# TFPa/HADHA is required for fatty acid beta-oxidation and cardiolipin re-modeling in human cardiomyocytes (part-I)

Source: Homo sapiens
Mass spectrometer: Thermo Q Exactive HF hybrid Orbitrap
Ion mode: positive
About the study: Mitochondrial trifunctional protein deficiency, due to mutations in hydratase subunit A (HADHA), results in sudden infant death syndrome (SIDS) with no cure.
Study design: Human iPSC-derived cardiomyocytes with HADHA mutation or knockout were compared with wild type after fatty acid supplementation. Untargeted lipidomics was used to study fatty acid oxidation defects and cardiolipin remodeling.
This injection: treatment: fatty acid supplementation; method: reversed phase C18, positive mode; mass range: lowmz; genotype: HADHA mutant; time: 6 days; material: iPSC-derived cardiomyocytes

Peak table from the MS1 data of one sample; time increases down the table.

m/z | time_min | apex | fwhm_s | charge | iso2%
410.8564 | 6.30 | 5.1e4 | 10 | - | -
220.9344 | 6.31 | 1.9e5 | 7 | - | -
214.9556 | 6.31 | 1.3e5 | 3 | - | -
268.8644 | 6.31 | 1.1e5 | 9 | - | -
227.2062 | 6.32 | 1.5e5 | 10 | - | -
279.1820 | 6.32 | 8.4e4 | 8 | - | -
344.8652 | 6.32 | 4.7e4 | 6 | - | -
252.0455 | 6.33 | 1.3e5 | 5 | - | -
159.0266 | 6.33 | 6.4e4 | 15 | - | -
150.0232 | 6.33 | 5.7e4 | 4 | - | -
391.2974 | 6.33 | 5.4e4 | 4 | - | -
232.1140 | 6.33 | 4.8e4 | 9 | - | -
332.8402 | 6.33 | 4.6e4 | 6 | - | -
198.8622 | 6.33 | 1.6e5 | 9 | - | -
190.0500 | 6.33 | 1.3e5 | 2 | - | -
708.5113 | 6.33 | 9.7e4 | 3 | - | -
748.6209 | 6.33 | 9.7e4 | 3 | - | -
772.6205 | 6.33 | 5.0e4 | 5 | - | -
366.2501 | 6.33 | 4.9e4 | 3 | - | -
220.0510 | 6.34 | 9.6e4 | 4 | - | -
465.3766 | 6.34 | 9.0e4 | 4 | - | -
279.1449 | 6.35 | 1.8e5 | 2 | - | -
194.1485 | 6.35 | 4.9e4 | 4 | - | -
130.1532 | 6.36 | 1.6e5 | 5 | - | -
214.0700 | 6.36 | 1.9e5 | 7 | - | -
130.1057 | 6.36 | 5.8e4 | 14 | - | -
172.1333 | 6.36 | 4.9e4 | 7 | - | -
213.2289 | 6.37 | 1.4e5 | 6 | - | -
214.1125 | 6.38 | 1.7e5 | 11 | - | -
210.3130 | 6.38 | 1.7e5 | 4 | - | -
237.0764 | 6.38 | 1.3e5 | 4 | - | -
342.8687 | 6.38 | 1.1e5 | 5 | - | -
315.2105 | 6.38 | 9.8e4 | 9 | - | -
312.7823 | 6.38 | 5.4e4 | 10 | - | -
151.0303 | 6.38 | 5.1e4 | 5 | - | -
158.9641 | 6.39 | 1.5e5 | 4 | - | -
185.1150 | 6.39 | 1.2e5 | 9 | - | -
780.5899 | 6.39 | 9.1e4 | 4 | - | -
372.7380 | 6.39 | 8.6e4 | 13 | - | -
151.0964 | 6.39 | 8.3e4 | 3 | - | -
157.1699 | 6.39 | 5.5e4 | 15 | - | -
362.9263 | 6.39 | 5.0e4 | 4 | - | -
196.1800 | 6.39 | 1.9e5 | 21 | - | -
754.5734 | 6.39 | 1.3e5 | 4 | - | -
154.0443 | 6.39 | 1.0e5 | 4 | - | -
448.3499 | 6.39 | 1.0e5 | 16 | - | -
294.9391 | 6.39 | 9.7e4 | 3 | - | -
339.2360 | 6.39 | 9.2e4 | 4 | - | -
374.7349 | 6.39 | 7.8e4 | 9 | - | -
186.0446 | 6.40 | 6.2e4 | 9 | - | -
803.5427 | 6.40 | 5.7e4 | 7 | - | -
279.0939 | 6.40 | 4.9e4 | 6 | - | -
610.6240 | 6.41 | 1.1e5 | 4 | - | -
170.0271 | 6.41 | 4.8e4 | 12 | - | -
258.1153 | 6.41 | 4.6e4 | 7 | - | -
142.0040 | 6.42 | 2.2e5 | 24 | - | -
259.1473 | 6.42 | 1.8e5 | 7 | - | -
190.1223 | 6.42 | 5.6e4 | 11 | - | -
214.9518 | 6.42 | 1.9e5 | 3 | - | -
213.2326 | 6.42 | 1.9e5 | 3 | - | -
196.1591 | 6.42 | 1.8e5 | 16 | - | -
324.2285 | 6.42 | 4.7e4 | 6 | - | -
130.1533 | 6.43 | 1.9e5 | 7 | - | -
419.3153 | 6.43 | 1.6e5 | 3 | - | -
142.9386 | 6.43 | 9.4e4 | 4 | - | -
614.4081 | 6.43 | 5.8e4 | 9 | - | -
128.9535 | 6.44 | 4.6e4 | 11 | - | -
274.8813 | 6.45 | 1.0e5 | 4 | - | -
324.1995 | 6.45 | 9.8e4 | 5 | - | -
179.1432 | 6.45 | 9.6e4 | 6 | - | -
316.7762 | 6.45 | 5.4e4 | 9 | - | -
145.1781 | 6.45 | 4.8e4 | 22 | - | -
210.3157 | 6.45 | 1.1e5 | 3 | - | -
454.2928 | 6.45 | 5.5e4 | 4 | - | -
480.3954 | 6.45 | 5.0e4 | 2 | - | -
346.8807 | 6.47 | 1.1e5 | 2 | - | -
243.9416 | 6.47 | 1.1e5 | 4 | - | -
282.1677 | 6.47 | 9.5e4 | 5 | - | -
284.9101 | 6.48 | 4.9e4 | 3 | - | -
194.1488 | 6.48 | 4.7e4 | 5 | - | -
172.1525 | 6.48 | 8.6e4 | 7 | - | -
170.1287 | 6.48 | 5.0e4 | 6 | - | -
218.1514 | 6.49 | 1.1e5 | 3 | - | -
197.1676 | 6.49 | 1.1e5 | 20 | - | -
158.1902 | 6.49 | 5.1e4 | 9 | - | -
332.8402 | 6.49 | 5.1e4 | 5 | - | -
195.1859 | 6.49 | 4.9e4 | 5 | - | -
449.3373 | 6.49 | 4.8e4 | 4 | - | -
130.1669 | 6.50 | 9.4e4 | 5 | - | -
514.2232 | 6.50 | 8.4e4 | 5 | - | -
151.0965 | 6.50 | 8.0e4 | 15 | - | -
199.1827 | 6.50 | 5.4e4 | 10 | - | -
214.0673 | 6.51 | 1.1e5 | 3 | - | -
324.1996 | 6.51 | 9.0e4 | 5 | - | -
136.1121 | 6.51 | 8.8e4 | 10 | - | -
353.2660 | 6.51 | 1.2e5 | 2 | - | -
279.0939 | 6.51 | 9.7e4 | 4 | - | -
172.1332 | 6.51 | 4.7e4 | 9 | - | -
151.0303 | 6.52 | 9.5e4 | 7 | - | -
730.5737 | 6.53 | 1.5e5 | 4 | 1 | -
149.0162 | 6.53 | 1.3e5 | 2 | - | -
580.2958 | 6.54 | 2.1e5 | 11 | - | -
835.6656 | 6.54 | 1.7e5 | 4 | 1 | -
752.5592 | 6.54 | 1.1e5 | 6 | - | -
128.1070 | 6.54 | 4.7e4 | 7 | - | -
146.0634 | 6.54 | 1.4e5 | 8 | - | -
125.0710 | 6.55 | 1.3e5 | 3 | - | -
371.3154 | 6.55 | 1.2e5 | 4 | - | -
450.3577 | 6.55 | 1.1e5 | 5 | - | -
787.6682 | 6.56 | 2.3e5 | 5 | - | -
798.5988 | 6.56 | 9.8e4 | 3 | - | -
141.9587 | 6.56 | 5.2e4 | 8 | - | -
352.8973 | 6.57 | 1.3e5 | 4 | - | -
197.1675 | 6.57 | 7.5e4 | 2 | - | -
210.9061 | 6.57 | 5.3e4 | 17 | - | -
184.1445 | 6.57 | 1.3e5 | 5 | - | -
274.8813 | 6.57 | 8.6e4 | 5 | - | -
232.1139 | 6.57 | 5.9e4 | 3 | - | -
294.9391 | 6.57 | 5.3e4 | 3 | - | -
708.5109 | 6.57 | 4.9e4 | 14 | - | -
190.0499 | 6.58 | 1.5e5 | 3 | - | -
788.6708 | 6.58 | 1.2e5 | 4 | - | -
680.4798 | 6.58 | 1.0e5 | 8 | - | -
1146.3220 | 6.58 | 4.9e4 | 3 | - | -
214.1446 | 6.59 | 1.4e5 | 9 | - | -
210.3153 | 6.60 | 1.4e5 | 8 | - | -
239.1487 | 6.60 | 1.1e5 | 3 | - | -
319.1126 | 6.60 | 4.8e4 | 6 | - | -
138.9065 | 6.61 | 1.5e5 | 2 | - | -
1148.3217 | 6.61 | 9.9e4 | 3 | 1 | -
362.9264 | 6.61 | 4.9e4 | 9 | - | -
196.8651 | 6.62 | 1.8e5 | 13 | - | -
312.7821 | 6.62 | 9.0e4 | 8 | - | -
533.4426 | 6.63 | 1.1e5 | 4 | - | -
192.0735 | 6.63 | 9.9e4 | 14 | - | -
125.9863 | 6.63 | 5.4e4 | 6 | - | -
382.2853 | 6.63 | 4.9e4 | 10 | - | -
381.2967 | 6.63 | 1.1e5 | 10 | - | -
297.2900 | 6.63 | 1.0e5 | 4 | - | -
214.0637 | 6.63 | 9.0e4 | 4 | - | -
338.3416 | 6.64 | 1.8e5 | 19 | - | -
252.0455 | 6.64 | 1.5e5 | 5 | - | -
258.8178 | 6.64 | 1.3e5 | 4 | - | -
274.2741 | 6.64 | 1.2e5 | 5 | - | -
228.2324 | 6.64 | 1.2e5 | 4 | - | -
359.0996 | 6.64 | 1.0e5 | 17 | - | -
436.3256 | 6.64 | 8.2e4 | 5 | - | -
130.0499 | 6.64 | 5.5e4 | 19 | - | -
400.8269 | 6.64 | 5.0e4 | 5 | - | -
282.1676 | 6.64 | 5.0e4 | 9 | - | -
430.2436 | 6.64 | 5.0e4 | 6 | - | -
614.4084 | 6.64 | 4.9e4 | 8 | - | -
196.1800 | 6.65 | 1.8e5 | 15 | - | -
351.9884 | 6.65 | 1.3e5 | 5 | - | -
130.1506 | 6.65 | 7.7e4 | 5 | - | -
366.2502 | 6.65 | 5.7e4 | 12 | - | -
140.1433 | 6.65 | 4.8e4 | 7 | - | -
141.9587 | 6.65 | 4.7e4 | 7 | - | -
214.1087 | 6.66 | 2.4e5 | 9 | - | -
196.1446 | 6.66 | 1.3e5 | 3 | - | -
140.9036 | 6.66 | 5.9e4 | 5 | - | -
420.8849 | 6.66 | 5.8e4 | 18 | - | -
194.1488 | 6.66 | 5.7e4 | 2 | - | -
334.8366 | 6.66 | 5.1e4 | 4 | - | -
316.7762 | 6.66 | 1.0e5 | 7 | - | -
188.0615 | 6.66 | 1.0e5 | 6 | - | -
184.9857 | 6.66 | 1.0e5 | 3 | - | -
294.9390 | 6.66 | 9.3e4 | 3 | - | -
553.4591 | 6.66 | 9.1e4 | 3 | - | -
550.6280 | 6.66 | 8.4e4 | 4 | - | -
145.1781 | 6.66 | 5.0e4 | 11 | - | -
288.9218 | 6.67 | 1.5e5 | 8 | - | -
161.1171 | 6.67 | 5.0e4 | 6 | - | -
130.1534 | 6.68 | 2.1e5 | 14 | - | -
220.0510 | 6.68 | 9.6e4 | 5 | - | -
125.9863 | 6.68 | 7.4e4 | 5 | - | -
190.1222 | 6.68 | 5.4e4 | 5 | - | -
196.1592 | 6.69 | 1.9e5 | 7 | - | -
214.9532 | 6.69 | 1.7e5 | 8 | - | -
217.9695 | 6.69 | 1.4e5 | 8 | - | -
448.3501 | 6.69 | 1.0e5 | 14 | - | -
258.1153 | 6.69 | 5.7e4 | 9 | - | -
152.1069 | 6.69 | 5.6e4 | 5 | - | -
213.2312 | 6.70 | 1.9e5 | 6 | - | -
196.1798 | 6.70 | 1.8e5 | 5 | - | -
210.3158 | 6.71 | 1.4e5 | 7 | - | -
708.5111 | 6.72 | 4.7e4 | 4 | - | -
167.1542 | 6.72 | 4.6e4 | 10 | - | -
210.3127 | 6.72 | 1.6e5 | 7 | - | -
276.1987 | 6.72 | 9.8e4 | 13 | - | -
228.1962 | 6.72 | 9.7e4 | 3 | - | -
282.2791 | 6.72 | 4.9e4 | 6 | - | -
136.0215 | 6.73 | 6.5e4 | 4 | - | -
449.3374 | 6.73 | 4.7e4 | 3 | - | -
596.5975 | 6.74 | 1.1e5 | 6 | - | -
751.5615 | 6.74 | 1.0e5 | 7 | - | -
194.1488 | 6.74 | 5.6e4 | 3 | - | -
165.9255 | 6.74 | 4.6e4 | 5 | - | -
196.1803 | 6.75 | 2.1e5 | 15 | - | -
160.0144 | 6.75 | 5.3e4 | 7 | - | -
533.4427 | 6.75 | 5.1e4 | 5 | - | -
146.1539 | 6.75 | 1.1e5 | 2 | - | -
142.9964 | 6.76 | 1.5e5 | 4 | - | -
151.0965 | 6.76 | 9.8e4 | 7 | - | -
362.0177 | 6.76 | 5.8e4 | 19 | - | -
268.8644 | 6.76 | 5.4e4 | 10 | - | -
142.1228 | 6.76 | 4.8e4 | 4 | - | -
225.8814 | 6.76 | 4.7e4 | 5 | - | -
342.1677 | 6.77 | 2.2e5 | 5 | - | -
280.8901 | 6.77 | 4.8e4 | 3 | - | -
617.5116 | 6.78 | 2.3e5 | 3 | 1 | -
667.5275 | 6.78 | 2.1e5 | 3 | - | -
324.2284 | 6.78 | 5.3e4 | 6 | - | -
130.1533 | 6.78 | 1.9e5 | 8 | - | -
196.1591 | 6.78 | 1.8e5 | 5 | - | -
612.5563 | 6.78 | 1.5e5 | 3 | - | -
402.8241 | 6.78 | 9.6e4 | 4 | - | -
430.2438 | 6.78 | 9.1e4 | 3 | - | -
284.2779 | 6.78 | 5.0e4 | 5 | - | -
276.8787 | 6.79 | 5.8e4 | 9 | - | -
279.1410 | 6.80 | 2.3e5 | 7 | - | -
214.0334 | 6.80 | 1.6e5 | 9 | - | -
200.1919 | 6.80 | 1.4e5 | 4 | - | -
301.1944 | 6.80 | 1.4e5 | 15 | - | -
150.0231 | 6.80 | 6.2e4 | 23 | - | -
662.5717 | 6.80 | 5.0e4 | 2 | - | -
217.9667 | 6.81 | 1.7e5 | 10 | - | -
366.2502 | 6.81 | 5.8e4 | 8 | - | -
223.8838 | 6.81 | 1.1e5 | 5 | - | -
449.3370 | 6.81 | 5.1e4 | 4 | - | -
214.9530 | 6.82 | 1.9e5 | 5 | - | -
213.2320 | 6.82 | 1.7e5 | 5 | - | -
259.1473 | 6.82 | 1.6e5 | 6 | - | -
279.1819 | 6.82 | 8.2e4 | 3 | - | -
197.1783 | 6.82 | 5.0e4 | 8 | - | -
142.9481 | 6.83 | 1.2e5 | 3 | - | -
353.9861 | 6.83 | 4.8e4 | 4 | - | -
198.1766 | 6.84 | 2.3e5 | 3 | - | -
643.5271 | 6.84 | 1.7e5 | 4 | - | -
188.0614 | 6.84 | 7.8e4 | 18 | - | -
192.0736 | 6.85 | 1.2e5 | 5 | - | -
638.5717 | 6.85 | 8.6e4 | 4 | - | -
186.0445 | 6.86 | 5.2e4 | 21 | - | -
217.9700 | 6.87 | 1.1e5 | 4 | - | -
430.6966 | 6.87 | 4.8e4 | 5 | - | -
312.7821 | 6.87 | 9.9e4 | 11 | - | -
420.8848 | 6.87 | 9.2e4 | 7 | - | -
341.7982 | 6.87 | 5.1e4 | 4 | - | -
284.2775 | 6.87 | 5.0e4 | 3 | - | -
140.1434 | 6.88 | 6.2e4 | 8 | - | -
410.8561 | 6.89 | 5.4e4 | 12 | - | -
184.1698 | 6.89 | 4.7e4 | 17 | - | -
214.0312 | 6.90 | 1.6e5 | 5 | - | -
214.1120 | 6.90 | 1.5e5 | 5 | - | -
374.7349 | 6.90 | 1.1e5 | 4 | - | -
550.6283 | 6.90 | 1.0e5 | 7 | - | -
680.4801 | 6.90 | 5.3e4 | 12 | - | -
128.9535 | 6.90 | 5.3e4 | 21 | - | -
368.2700 | 6.91 | 1.3e5 | 4 | - | -
266.8496 | 6.91 | 9.7e4 | 14 | - | -
279.0939 | 6.91 | 8.0e4 | 8 | - | -
280.8901 | 6.91 | 5.7e4 | 6 | - | -
448.3501 | 6.91 | 4.6e4 | 4 | - | -
165.1136 | 6.92 | 1.1e5 | 5 | - | -
210.0842 | 6.93 | 1.5e5 | 4 | - | -
190.0499 | 6.93 | 1.2e5 | 2 | - | -
352.8973 | 6.93 | 1.1e5 | 4 | - | -
346.8807 | 6.93 | 8.8e4 | 10 | - | -
222.8792 | 6.93 | 8.7e4 | 14 | - | -
186.0444 | 6.93 | 8.5e4 | 4 | - | -
282.1674 | 6.93 | 8.5e4 | 6 | - | -
156.9485 | 6.93 | 4.9e4 | 7 | - | -
213.2313 | 6.94 | 2.3e5 | 3 | - | -
214.9533 | 6.94 | 2.1e5 | 4 | - | -
415.2724 | 6.94 | 1.7e5 | 12 | - | -
294.9392 | 6.94 | 5.2e4 | 12 | - | -
199.1827 | 6.95 | 7.1e4 | 13 | - | -
136.0618 | 6.95 | 6.5e4 | 24 | - | -
214.1467 | 6.96 | 1.8e5 | 12 | - | -
170.1176 | 6.96 | 1.1e5 | 3 | - | -
382.2856 | 6.96 | 4.9e4 | 6 | - | -
297.2898 | 6.96 | 4.6e4 | 5 | - | -
284.9103 | 6.96 | 1.0e5 | 7 | - | -
194.1489 | 6.96 | 5.4e4 | 5 | - | -
156.1383 | 6.96 | 5.3e4 | 9 | - | -
335.8688 | 6.96 | 5.2e4 | 6 | - | -
436.3257 | 6.97 | 7.4e4 | 15 | - | -
515.4126 | 6.97 | 5.8e4 | 20 | - | -
308.2073 | 6.97 | 5.4e4 | 14 | - | -
420.8850 | 6.97 | 5.4e4 | 8 | - | -
130.1533 | 6.98 | 2.3e5 | 19 | - | -
196.1591 | 6.98 | 2.1e5 | 19 | - | -
210.3151 | 6.98 | 1.6e5 | 8 | - | -
217.9667 | 6.98 | 1.5e5 | 8 | - | -
144.1383 | 6.98 | 9.5e4 | 6 | - | -
391.2997 | 6.98 | 4.8e4 | 3 | - | -
159.0267 | 6.99 | 7.4e4 | 7 | - | -
158.0964 | 6.99 | 1.2e5 | 3 | - | -
664.4567 | 6.99 | 5.5e4 | 4 | - | -
465.3769 | 6.99 | 5.0e4 | 13 | - | -
533.4433 | 7.00 | 7.6e4 | 1 | - | -
199.1806 | 7.01 | 1.3e5 | 4 | - | -
419.3154 | 7.02 | 1.4e5 | 5 | - | -
139.0477 | 7.02 | 1.3e5 | 3 | - | -
764.5730 | 7.02 | 5.6e4 | 12 | - | -
214.1131 | 7.02 | 1.5e5 | 9 | - | -
210.9060 | 7.02 | 1.0e5 | 5 | - | -
279.1820 | 7.02 | 9.0e4 | 3 | - | -
366.2774 | 7.02 | 5.0e4 | 4 | - | -
213.2319 | 7.03 | 1.9e5 | 4 | - | -
210.3123 | 7.03 | 1.5e5 | 3 | - | -
151.0303 | 7.03 | 1.1e5 | 5 | - | -
217.9685 | 7.04 | 1.9e5 | 4 | - | -
196.1795 | 7.04 | 1.8e5 | 7 | - | -
232.1140 | 7.04 | 7.3e4 | 8 | - | -
514.2232 | 7.04 | 4.9e4 | 4 | - | -
233.9133 | 7.04 | 4.6e4 | 6 | - | -
692.4215 | 7.05 | 1.8e5 | 2 | - | -
366.2502 | 7.05 | 5.4e4 | 3 | - | -
680.4804 | 7.05 | 8.9e4 | 5 | - | -
214.0530 | 7.05 | 6.1e4 | 4 | - | -
157.1699 | 7.06 | 5.1e4 | 10 | - | -
145.1781 | 7.07 | 9.0e4 | 5 | - | -
136.0871 | 7.07 | 5.9e4 | 24 | - | -
391.2998 | 7.07 | 5.7e4 | 4 | - | -
150.0232 | 7.07 | 5.1e4 | 4 | - | -
222.8792 | 7.08 | 9.9e4 | 12 | - | -
227.2064 | 7.08 | 1.8e5 | 13 | - | -
480.3952 | 7.08 | 1.3e5 | 7 | - | -
680.7031 | 7.09 | 2.3e5 | 4 | 1 | -
751.5616 | 7.09 | 1.2e5 | 5 | - | -
228.1961 | 7.09 | 1.1e5 | 7 | - | -
192.0736 | 7.09 | 1.1e5 | 8 | - | -
454.2924 | 7.09 | 8.4e4 | 6 | - | -
130.1665 | 7.10 | 1.0e5 | 2 | - | -
374.7346 | 7.10 | 7.7e4 | 9 | - | -
151.0966 | 7.10 | 5.1e4 | 2 | - | -
167.1542 | 7.10 | 4.9e4 | 10 | - | -
336.8516 | 7.11 | 4.9e4 | 16 | - | -
294.9391 | 7.11 | 9.9e4 | 3 | - | -
353.2658 | 7.11 | 4.9e4 | 8 | - | -
366.2502 | 7.12 | 5.9e4 | 2 | - | -
214.9536 | 7.13 | 1.4e5 | 5 | - | -
324.1998 | 7.13 | 9.9e4 | 7 | - | -
279.1359 | 7.13 | 9.6e4 | 3 | - | -
284.2776 | 7.13 | 8.6e4 | 5 | - | -
279.1450 | 7.14 | 2.1e5 | 13 | - | -
149.0301 | 7.14 | 2.0e5 | 12 | - | -
214.0319 | 7.14 | 1.8e5 | 11 | - | -
252.0456 | 7.14 | 1.5e5 | 3 | - | -
448.3499 | 7.14 | 1.1e5 | 12 | - | -
220.0511 | 7.14 | 8.9e4 | 10 | - | -
130.1647 | 7.15 | 2.4e5 | 6 | - | -
137.0710 | 7.15 | 1.1e5 | 4 | - | -
213.2281 | 7.15 | 9.7e4 | 4 | - | -
362.9264 | 7.15 | 6.0e4 | 13 | - | -
196.1448 | 7.16 | 1.4e5 | 4 | - | -
339.2361 | 7.16 | 1.3e5 | 2 | - | -
141.9586 | 7.16 | 5.2e4 | 14 | - | -
149.0164 | 7.17 | 1.9e5 | 10 | - | -
382.2858 | 7.17 | 8.9e4 | 6 | - | -
151.0965 | 7.17 | 5.3e4 | 5 | - | -
140.9036 | 7.17 | 5.2e4 | 11 | - | -
391.2988 | 7.17 | 5.0e4 | 3 | - | -
214.0338 | 7.17 | 1.8e5 | 3 | - | -
685.4348 | 7.18 | 5.5e4 | 6 | - | -
764.5732 | 7.19 | 9.0e4 | 5 | - | -
324.8080 | 7.19 | 5.5e4 | 4 | - | -
130.0500 | 7.19 | 5.4e4 | 8 | - | -
664.4572 | 7.19 | 5.4e4 | 4 | - | -
449.3371 | 7.19 | 5.1e4 | 9 | - | -
195.1860 | 7.19 | 4.6e4 | 11 | - | -
359.0995 | 7.20 | 9.0e4 | 20 | - | -
214.0637 | 7.21 | 1.5e5 | 3 | - | -
371.3156 | 7.21 | 1.3e5 | 6 | - | -
179.1432 | 7.21 | 8.0e4 | 9 | - | -
399.7570 | 7.21 | 4.7e4 | 5 | - | -
326.2232 | 7.22 | 1.0e5 | 10 | - | -
315.2104 | 7.22 | 8.9e4 | 3 | - | -
214.9559 | 7.23 | 1.1e5 | 5 | - | -
188.0616 | 7.23 | 9.4e4 | 9 | - | -
284.9103 | 7.23 | 5.9e4 | 10 | - | -
213.1605 | 7.23 | 4.6e4 | 8 | - | -
214.9529 | 7.23 | 2.1e5 | 4 | - | -
196.1590 | 7.23 | 1.9e5 | 16 | - | -
815.6999 | 7.23 | 1.7e5 | 4 | - | -
196.1802 | 7.24 | 2.2e5 | 31 | - | -
214.1490 | 7.24 | 1.5e5 | 5 | - | -
130.1544 | 7.25 | 1.5e5 | 4 | - | -
140.1434 | 7.25 | 5.4e4 | 6 | - | -
465.3765 | 7.25 | 5.0e4 | 11 | - | -
279.1410 | 7.26 | 2.4e5 | 22 | - | -
159.0266 | 7.26 | 7.4e4 | 10 | - | -
279.0940 | 7.26 | 5.7e4 | 5 | - | -
214.1088 | 7.26 | 2.3e5 | 5 | - | -
210.3150 | 7.26 | 1.5e5 | 14 | - | -
339.2361 | 7.26 | 1.1e5 | 7 | - | -
362.9264 | 7.26 | 5.7e4 | 7 | - | -
153.1386 | 7.27 | 1.9e5 | 18 | - | -
132.1657 | 7.27 | 1.2e5 | 4 | - | -
